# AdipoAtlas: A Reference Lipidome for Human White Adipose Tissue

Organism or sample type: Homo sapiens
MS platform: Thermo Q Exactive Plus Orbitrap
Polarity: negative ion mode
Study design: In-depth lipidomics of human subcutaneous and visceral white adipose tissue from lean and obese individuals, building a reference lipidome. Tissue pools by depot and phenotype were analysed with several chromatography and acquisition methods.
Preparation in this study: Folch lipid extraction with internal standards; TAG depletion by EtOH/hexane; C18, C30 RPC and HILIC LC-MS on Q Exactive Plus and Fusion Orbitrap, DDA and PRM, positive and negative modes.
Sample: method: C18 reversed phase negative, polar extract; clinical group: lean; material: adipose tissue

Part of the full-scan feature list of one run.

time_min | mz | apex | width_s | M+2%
1.05 | 213.015 | 4.3e5 | 10 | -
1.05 | 172.900 | 3.1e5 | 11 | -
1.05 | 860.847 | 2.6e5 | 11 | -
1.05 | 241.069 | 1.8e5 | 9 | -
1.05 | 139.897 | 1.7e5 | 4 | -
1.05 | 212.963 | 1.4e5 | 16 | -
1.05 | 444.094 | 1.4e5 | 6 | -
1.05 | 112.988 | 1.2e5 | 4 | -
1.05 | 758.866 | 9.7e4 | 7 | -
1.05 | 346.196 | 9.2e4 | 12 | -
1.05 | 889.826 | 8.5e4 | 6 | -
1.05 | 446.092 | 8.2e4 | 6 | -
1.05 | 141.895 | 6.7e4 | 6 | -
1.05 | 213.038 | 6.7e4 | 9 | -
1.05 | 295.126 | 6.3e4 | 9 | -
1.05 | 1132.796 | 5.9e4 | 9 | -
1.05 | 845.803 | 5.1e4 | 10 | -
1.05 | 619.396 | 4.8e4 | 5 | -
1.05 | 315.032 | 4.8e4 | 5 | -
1.05 | 224.763 | 4.2e4 | 11 | -
1.05 | 207.073 | 3.6e4 | 3 | -
1.06 | 996.821 | 9.1e4 | 12 | -
1.06 | 215.054 | 8.0e4 | 8 | -
1.06 | 267.027 | 4.5e4 | 11 | -
1.06 | 183.027 | 4.4e4 | 8 | -
1.06 | 219.087 | 4.0e4 | 12 | -
1.07 | 183.066 | 6.4e4 | 15 | -
1.08 | 402.178 | 8.4e4 | 11 | -
1.08 | 133.050 | 5.3e4 | 10 | -
1.08 | 229.069 | 3.6e4 | 13 | -
1.09 | 103.040 | 1.7e5 | 14 | -
1.09 | 260.069 | 1.3e5 | 10 | -
1.09 | 185.043 | 7.3e4 | 11 | -
1.09 | 189.057 | 3.4e4 | 4 | -
1.10 | 173.082 | 8.8e5 | 12 | -
1.10 | 147.066 | 3.0e5 | 12 | -
1.10 | 159.066 | 1.6e5 | 13 | -
1.10 | 161.082 | 1.6e5 | 11 | -
1.10 | 171.947 | 8.9e4 | 16 | -
1.10 | 127.040 | 7.3e4 | 17 | -
1.10 | 131.061 | 7.3e4 | 7 | -
1.10 | 203.092 | 6.8e4 | 13 | -
1.10 | 232.057 | 5.1e4 | 11 | -
1.10 | 253.069 | 4.5e4 | 11 | -
1.10 | 125.061 | 4.0e4 | 16 | -
1.10 | 186.113 | 3.9e4 | 11 | -
1.10 | 227.038 | 3.8e4 | 9 | -
1.10 | 174.002 | 3.7e4 | 5 | -
1.11 | 129.056 | 3.9e5 | 17 | -
1.11 | 115.040 | 2.9e5 | 16 | -
1.11 | 274.962 | 9.4e4 | 15 | -
1.11 | 201.077 | 8.8e4 | 13 | -
1.11 | 304.881 | 6.5e4 | 5 | -
1.11 | 195.066 | 6.4e4 | 15 | -
1.11 | 271.166 | 5.0e4 | 12 | -
1.11 | 241.125 | 4.2e4 | 10 | -
1.11 | 105.017 | 3.6e4 | 12 | -
1.11 | 160.974 | 3.4e4 | 20 | -
1.11 | 138.939 | 3.4e4 | 11 | -
1.11 | 196.025 | 5.7e5 | 8 | -
1.11 | 215.092 | 1.2e5 | 15 | -
1.11 | 405.020 | 6.2e4 | 5 | -
1.11 | 126.031 | 6.2e4 | 11 | -
1.11 | 227.092 | 4.9e4 | 9 | -
1.11 | 700.911 | 4.5e4 | 8 | -
1.11 | 147.939 | 3.5e4 | 57 | -
1.12 | 143.071 | 2.7e5 | 13 | -
1.12 | 261.935 | 8.9e4 | 11 | -
1.12 | 496.949 | 8.3e4 | 12 | -
1.12 | 564.936 | 6.9e4 | 13 | -
1.12 | 632.924 | 6.4e4 | 8 | -
1.12 | 181.051 | 5.4e4 | 11 | -
1.12 | 259.073 | 4.3e4 | 10 | -
1.13 | 306.880 | 7.4e4 | 6 | -
1.13 | 263.933 | 4.8e4 | 10 | -
1.13 | 141.056 | 3.9e4 | 16 | -
1.13 | 111.045 | 3.7e4 | 13 | -
1.14 | 117.056 | 2.8e5 | 13 | -
1.14 | 171.066 | 1.5e5 | 17 | -
1.14 | 167.071 | 1.2e5 | 11 | -
1.14 | 217.108 | 1.1e5 | 16 | -
1.14 | 229.108 | 8.2e4 | 11 | -
1.14 | 135.045 | 7.7e4 | 11 | -
1.14 | 257.103 | 5.3e4 | 13 | -
1.14 | 734.828 | 5.3e4 | 8 | -
1.14 | 216.062 | 4.2e4 | 10 | -
1.15 | 260.932 | 1.0e6 | 11 | -
1.15 | 180.016 | 1.7e5 | 9 | -
1.15 | 139.076 | 1.1e5 | 9 | -
1.15 | 188.111 | 7.3e4 | 10 | -
1.15 | 197.082 | 7.3e4 | 13 | -
1.15 | 245.139 | 6.1e4 | 12 | -
1.15 | 193.090 | 5.8e4 | 17 | -
1.15 | 172.098 | 5.4e4 | 10 | -
1.15 | 183.005 | 5.3e4 | 16 | -
1.15 | 241.108 | 5.2e4 | 12 | -
1.15 | 247.119 | 3.9e4 | 13 | -
1.15 | 163.040 | 3.7e4 | 13 | -
1.15 | 718.856 | 3.6e4 | 8 | -
1.15 | 450.918 | 3.5e4 | 5 | -
1.15 | 261.134 | 3.4e4 | 14 | -
1.16 | 151.040 | 2.5e5 | 12 | -
1.16 | 207.060 | 1.1e5 | 9 | -
1.16 | 259.119 | 4.5e4 | 15 | -
1.16 | 392.895 | 4.3e4 | 16 | -
1.17 | 262.930 | 6.0e5 | 11 | -
1.17 | 388.996 | 4.9e5 | 7 | 44
1.17 | 199.097 | 1.9e5 | 12 | -
1.17 | 264.927 | 1.4e5 | 11 | -
1.17 | 598.853 | 1.1e5 | 9 | -
1.17 | 582.881 | 1.0e5 | 8 | -
1.17 | 115.021 | 7.4e4 | 11 | -
1.17 | 386.859 | 4.2e4 | 10 | -
1.17 | 245.956 | 3.7e4 | 7 | -
1.17 | 121.029 | 7.8e5 | 16 | -
1.17 | 185.082 | 2.5e5 | 18 | -
1.17 | 462.878 | 1.9e5 | 11 | -
1.17 | 514.893 | 1.3e5 | 8 | -
1.17 | 213.113 | 1.0e5 | 15 | -
1.17 | 666.841 | 9.1e4 | 8 | -
1.17 | 199.059 | 7.1e4 | 11 | -
1.17 | 255.085 | 6.4e4 | 11 | -
1.17 | 272.959 | 5.0e4 | 10 | -
1.17 | 802.815 | 3.9e4 | 7 | -
1.18 | 187.097 | 7.2e5 | 11 | -
1.18 | 163.033 | 7.1e5 | 9 | 6
1.18 | 198.041 | 1.4e5 | 12 | -
1.18 | 155.071 | 9.1e4 | 16 | -
1.18 | 144.045 | 7.2e4 | 10 | -
1.18 | 390.892 | 3.5e4 | 8 | -
1.19 | 131.071 | 6.9e5 | 10 | -
1.19 | 137.024 | 1.8e5 | 14 | -
1.19 | 530.866 | 1.2e5 | 10 | -
1.19 | 236.078 | 1.1e5 | 10 | -
1.19 | 243.124 | 8.6e4 | 14 | -
1.19 | 362.941 | 8.2e4 | 11 | -
1.19 | 650.868 | 5.9e4 | 10 | -
1.19 | 168.030 | 5.8e4 | 13 | -
1.19 | 407.207 | 5.0e4 | 10 | -
1.19 | 127.076 | 3.7e4 | 19 | -
1.19 | 153.056 | 3.7e4 | 16 | -
1.20 | 394.890 | 6.8e5 | 12 | 11
1.20 | 175.097 | 2.3e5 | 11 | -
1.20 | 325.059 | 1.8e5 | 7 | -
1.20 | 228.969 | 7.6e4 | 10 | -
1.20 | 222.985 | 5.2e4 | 64 | -
1.20 | 365.888 | 4.9e4 | 12 | -
1.20 | 452.849 | 4.3e4 | 17 | -
1.20 | 386.981 | 4.1e4 | 7 | -
1.20 | 464.878 | 4.0e4 | 9 | -
1.20 | 398.886 | 3.5e4 | 12 | -
1.21 | 326.903 | 3.6e5 | 34 | -
1.21 | 446.906 | 1.2e5 | 9 | -
1.21 | 219.060 | 6.6e4 | 9 | -
1.21 | 257.139 | 5.9e4 | 17 | -
1.21 | 193.087 | 4.2e4 | 14 | -
1.21 | 227.093 | 3.9e4 | 5 | -
1.22 | 226.971 | 1.4e5 | 9 | -
1.22 | 270.961 | 9.6e4 | 10 | -
1.23 | 231.124 | 7.8e4 | 13 | -
1.23 | 177.049 | 5.8e4 | 9 | -
1.23 | 262.958 | 3.7e4 | 8 | -
1.23 | 157.087 | 2.3e5 | 14 | -
1.24 | 228.160 | 7.2e4 | 8 | -
1.25 | 201.113 | 2.5e5 | 14 | -
1.25 | 189.113 | 2.1e5 | 12 | -
1.25 | 165.068 | 1.2e5 | 13 | -
1.25 | 225.113 | 8.6e4 | 13 | -
1.25 | 209.095 | 8.6e4 | 15 | -
1.25 | 239.129 | 7.0e4 | 12 | -
1.25 | 422.957 | 7.0e4 | 6 | -
1.25 | 252.073 | 4.9e4 | 10 | -
1.25 | 299.132 | 4.4e4 | 5 | -
1.25 | 424.955 | 4.2e4 | 7 | -
1.25 | 259.924 | 3.4e4 | 9 | -
1.26 | 209.039 | 5.5e5 | 10 | 5
1.26 | 360.828 | 9.3e4 | 9 | -
1.26 | 306.937 | 7.1e4 | 8 | -
1.26 | 358.830 | 6.8e4 | 8 | -
1.26 | 203.129 | 6.6e4 | 18 | -
1.26 | 362.826 | 6.2e4 | 7 | -
1.26 | 181.087 | 6.1e4 | 12 | -
1.26 | 179.028 | 4.5e4 | 12 | -
1.26 | 255.124 | 3.9e4 | 14 | -
1.27 | 159.103 | 3.9e5 | 22 | -
1.27 | 183.102 | 2.4e5 | 12 | -
1.27 | 193.050 | 5.1e4 | 11 | -
1.27 | 237.113 | 3.4e4 | 7 | -
1.28 | 228.010 | 5.0e4 | 8 | -
1.29 | 213.074 | 1.5e5 | 9 | -
1.29 | 241.145 | 5.7e4 | 33 | -
1.29 | 308.935 | 4.5e4 | 11 | -
1.29 | 189.017 | 4.1e4 | 10 | -
1.30 | 138.020 | 7.0e5 | 11 | -
1.30 | 185.118 | 1.2e5 | 16 | -
1.30 | 146.090 | 1.2e5 | 8 | -
1.30 | 150.002 | 1.1e5 | 10 | -
1.30 | 227.129 | 1.0e5 | 15 | -
1.30 | 342.174 | 8.9e4 | 8 | -
1.30 | 215.129 | 7.5e4 | 19 | -
1.30 | 160.106 | 4.0e4 | 22 | -
1.30 | 173.118 | 3.6e5 | 12 | -
1.30 | 211.097 | 8.6e4 | 17 | -
1.30 | 197.118 | 5.3e4 | 12 | -
1.31 | 322.951 | 6.9e4 | 8 | -
1.33 | 420.849 | 4.5e4 | 6 | -
1.34 | 223.055 | 6.3e5 | 10 | -
1.34 | 320.953 | 9.7e4 | 9 | -
1.34 | 310.164 | 6.3e4 | 10 | -
1.34 | 182.021 | 3.6e4 | 15 | -
1.34 | 235.137 | 3.4e4 | 8 | -
1.36 | 146.938 | 1.1e6 | 30 | -
1.36 | 418.852 | 3.7e4 | 6 | -
1.36 | 353.161 | 4.5e4 | 8 | -
1.37 | 144.943 | 7.9e4 | 131 | -
1.37 | 307.856 | 7.3e4 | 95 | -
1.37 | 308.864 | 5.5e4 | 38 | -
1.37 | 160.976 | 5.1e4 | 16 | -
1.37 | 191.932 | 5.1e4 | 128 | -
1.38 | 102.949 | 4.0e5 | 133 | -
1.38 | 162.026 | 1.7e5 | 5 | -
1.38 | 233.931 | 4.8e4 | 53 | -
1.38 | 264.872 | 3.6e4 | 58 | -
1.39 | 197.902 | 2.6e5 | 50 | -
1.39 | 310.992 | 1.7e5 | 8 | 43
1.39 | 165.979 | 8.3e4 | 11 | -
1.39 | 141.092 | 7.3e4 | 13 | -
1.39 | 159.887 | 6.5e4 | 30 | -
1.39 | 163.941 | 6.1e4 | 56 | -
1.39 | 443.831 | 5.1e4 | 47 | -
1.39 | 329.233 | 4.7e4 | 11 | -
1.40 | 300.963 | 7.8e5 | 9 | 63
1.40 | 169.087 | 2.3e5 | 22 | -
1.40 | 267.002 | 2.0e5 | 8 | -
1.40 | 199.134 | 1.6e5 | 9 | -
1.40 | 304.959 | 1.2e5 | 10 | -
1.40 | 269.001 | 8.6e4 | 8 | -
1.40 | 472.833 | 6.8e4 | 48 | -
1.40 | 371.901 | 6.0e4 | 62 | -
1.40 | 400.859 | 4.5e4 | 8 | -
1.40 | 223.902 | 4.5e4 | 39 | -
1.40 | 135.902 | 4.1e4 | 35 | -
1.40 | 172.106 | 3.8e4 | 21 | -
1.40 | 236.929 | 3.7e4 | 10 | -
1.41 | 336.859 | 9.4e4 | 104 | -
1.41 | 338.859 | 5.5e4 | 113 | -
1.41 | 326.830 | 3.7e4 | 39 | -
1.41 | 153.912 | 3.6e4 | 38 | -
1.41 | 398.862 | 3.5e4 | 9 | -
1.42 | 152.035 | 2.5e5 | 11 | -
1.42 | 199.899 | 8.8e4 | 45 | -
1.42 | 540.821 | 3.7e4 | 44 | -
1.43 | 225.897 | 5.4e5 | 106 | -
1.43 | 239.903 | 5.3e4 | 52 | -
1.43 | 187.929 | 4.7e4 | 12 | -
1.43 | 171.103 | 3.6e5 | 20 | -
1.43 | 237.070 | 2.6e5 | 10 | -
1.43 | 187.873 | 1.3e5 | 46 | -
1.43 | 125.097 | 5.1e4 | 21 | -
1.44 | 217.144 | 5.5e4 | 12 | -
1.44 | 267.073 | 4.3e4 | 15 | -
1.45 | 359.122 | 5.8e4 | 14 | -
1.45 | 188.951 | 4.3e4 | 5 | -
1.45 | 321.117 | 4.0e4 | 23 | -
1.46 | 123.902 | 1.3e5 | 56 | -
1.47 | 145.931 | 3.8e4 | 35 | -
1.48 | 213.873 | 5.5e4 | 45 | -
1.49 | 215.868 | 7.8e5 | 53 | -
1.49 | 217.865 | 5.2e5 | 50 | -
1.49 | 125.873 | 3.7e5 | 51 | -
1.49 | 127.870 | 2.4e5 | 51 | -
1.49 | 189.871 | 7.6e4 | 48 | -
1.49 | 122.894 | 5.8e4 | 45 | -
1.49 | 334.969 | 5.0e4 | 10 | -
1.49 | 195.811 | 3.5e4 | 39 | -
1.49 | 187.134 | 9.5e4 | 23 | -
1.49 | 249.153 | 5.8e4 | 11 | -
1.49 | 115.076 | 4.8e4 | 8 | -
1.49 | 188.951 | 4.0e4 | 2 | -
1.50 | 219.862 | 8.5e4 | 46 | -
1.50 | 114.934 | 8.3e4 | 77 | -
1.50 | 280.192 | 6.0e4 | 13 | -
1.50 | 160.976 | 4.8e4 | 4 | -
1.54 | 289.069 | 9.0e4 | 13 | -
1.54 | 211.134 | 6.1e4 | 16 | -
1.55 | 118.927 | 5.1e4 | 77 | -
1.55 | 179.936 | 3.9e4 | 47 | -
1.55 | 207.976 | 7.6e4 | 135 | -
1.55 | 125.899 | 4.2e4 | 47 | -
1.57 | 173.926 | 3.8e5 | 82 | -
1.57 | 148.939 | 4.5e4 | 189 | -
1.58 | 221.082 | 1.0e6 | 13 | -
1.58 | 209.834 | 1.0e5 | 44 | -
1.58 | 134.988 | 8.6e4 | 126 | -
1.58 | 166.051 | 8.2e4 | 13 | -
1.58 | 176.962 | 5.5e4 | 218 | -
1.59 | 207.931 | 4.6e5 | 101 | -
1.59 | 161.850 | 5.8e4 | 45 | -
1.59 | 395.005 | 3.6e4 | 12 | -
1.59 | 221.842 | 3.6e4 | 50 | -
1.59 | 165.894 | 3.4e4 | 43 | -
1.61 | 297.107 | 2.8e5 | 12 | 5
1.61 | 196.885 | 5.8e4 | 124 | -
1.62 | 150.983 | 2.6e5 | 163 | -
1.62 | 117.929 | 1.9e5 | 81 | -
1.62 | 174.926 | 4.9e4 | 78 | -
1.62 | 184.916 | 4.3e4 | 61 | -
1.62 | 246.886 | 3.8e4 | 48 | -
1.63 | 228.960 | 7.0e4 | 101 | -
1.64 | 152.978 | 5.7e4 | 122 | -
1.65 | 339.074 | 6.4e4 | 12 | -
1.65 | 207.103 | 5.1e4 | 14 | -
1.68 | 146.923 | 1.0e5 | 45 | -
1.68 | 235.926 | 6.5e5 | 129 | -
1.68 | 205.840 | 3.0e5 | 46 | -
1.68 | 103.920 | 7.6e4 | 52 | -
1.68 | 403.151 | 5.0e4 | 22 | -
1.68 | 129.867 | 4.4e4 | 44 | -
1.68 | 213.150 | 3.7e4 | 26 | -
1.69 | 229.874 | 7.8e4 | 53 | -
1.69 | 290.197 | 3.5e4 | 15 | -
1.70 | 227.894 | 1.8e5 | 49 | -
1.70 | 180.982 | 4.7e4 | 93 | -
1.70 | 231.871 | 3.4e4 | 44 | -
1.71 | 291.070 | 3.6e4 | 20 | -
1.71 | 270.207 | 3.5e4 | 15 | -
1.72 | 375.843 | 4.1e4 | 51 | -
1.73 | 219.845 | 5.2e4 | 53 | -
1.73 | 236.929 | 3.4e4 | 33 | -
1.74 | 288.937 | 5.2e4 | 32 | -
1.75 | 193.087 | 1.2e5 | 12 | -
1.75 | 229.144 | 7.4e4 | 13 | -
1.75 | 236.078 | 6.5e4 | 12 | -
1.75 | 173.118 | 2.7e5 | 13 | -
1.75 | 135.031 | 1.6e5 | 15 | -
1.75 | 253.145 | 9.4e4 | 17 | -
1.79 | 197.808 | 5.0e4 | 33 | -
1.80 | 207.837 | 3.0e5 | 45 | -
1.80 | 157.863 | 4.7e4 | 44 | -
1.81 | 144.923 | 1.7e5 | 88 | -
1.86 | 231.932 | 1.9e5 | 280 | -
1.86 | 167.837 | 7.2e4 | 159 | -
1.86 | 322.887 | 5.0e4 | 177 | -
1.87 | 288.937 | 5.5e4 | 4 | -
1.87 | 177.092 | 4.1e4 | 12 | -
1.87 | 201.150 | 3.9e4 | 31 | -
1.87 | 160.957 | 5.9e4 | 11 | -
1.88 | 162.954 | 3.8e4 | 11 | -
1.88 | 295.155 | 3.7e4 | 16 | -
1.91 | 293.087 | 6.9e4 | 12 | -
1.91 | 163.847 | 5.0e4 | 42 | -
1.92 | 146.923 | 9.7e4 | 155 | -
1.94 | 268.868 | 3.5e4 | 48 | -
1.95 | 163.897 | 8.6e4 | 75 | -
1.96 | 134.895 | 9.1e4 | 71 | -
1.96 | 113.926 | 3.4e4 | 78 | -
1.97 | 214.051 | 4.7e4 | 14 | -
1.98 | 117.019 | 5.7e4 | 561 | -
2.00 | 295.182 | 3.7e4 | 3 | -
2.04 | 295.182 | 7.7e4 | 5 | -
2.06 | 288.937 | 6.0e4 | 11 | -
2.06 | 646.269 | 3.9e4 | 11 | -
2.06 | 673.288 | 3.8e4 | 10 | -
2.06 | 610.292 | 6.7e5 | 20 | 8
2.06 | 293.167 | 5.8e4 | 4 | -
2.08 | 267.160 | 4.9e4 | 19 | -
2.09 | 293.184 | 5.1e4 | 8 | -
2.11 | 206.973 | 1.1e6 | 2 | -
2.14 | 223.134 | 4.5e4 | 16 | -
2.15 | 409.145 | 5.1e5 | 13 | -
2.15 | 418.041 | 2.7e5 | 13 | -
2.15 | 438.098 | 2.5e5 | 13 | -
2.15 | 381.150 | 2.0e5 | 13 | -
2.15 | 220.146 | 1.5e5 | 13 | -
2.15 | 211.134 | 1.1e5 | 14 | -
2.15 | 237.109 | 1.1e5 | 12 | -
2.15 | 387.286 | 9.0e4 | 10 | -
2.15 | 497.138 | 8.3e4 | 12 | -
2.15 | 378.153 | 8.0e4 | 12 | -
2.15 | 429.073 | 6.0e4 | 13 | -
2.15 | 207.139 | 4.3e4 | 10 | -
2.16 | 293.184 | 7.4e4 | 8 | -
2.16 | 422.104 | 4.5e4 | 12 | -
2.17 | 377.137 | 5.4e4 | 12 | -
2.18 | 221.154 | 5.2e5 | 12 | -
2.18 | 429.150 | 2.4e5 | 12 | -
2.18 | 393.101 | 1.8e5 | 13 | -
2.18 | 423.134 | 1.4e5 | 13 | -
2.18 | 382.153 | 3.6e4 | 12 | -
2.18 | 383.145 | 3.5e4 | 8 | -
2.19 | 611.317 | 8.5e4 | 8 | -
2.19 | 209.155 | 6.7e4 | 15 | -
2.19 | 383.072 | 4.7e4 | 12 | -
2.19 | 353.131 | 4.1e4 | 10 | -
2.19 | 419.122 | 4.1e4 | 13 | -
2.19 | 331.149 | 3.9e4 | 12 | -
2.19 | 433.093 | 3.5e4 | 12 | -
2.19 | 361.163 | 1.0e6 | 13 | -
2.19 | 236.105 | 8.7e5 | 12 | -
2.19 | 309.171 | 7.2e5 | 18 | -
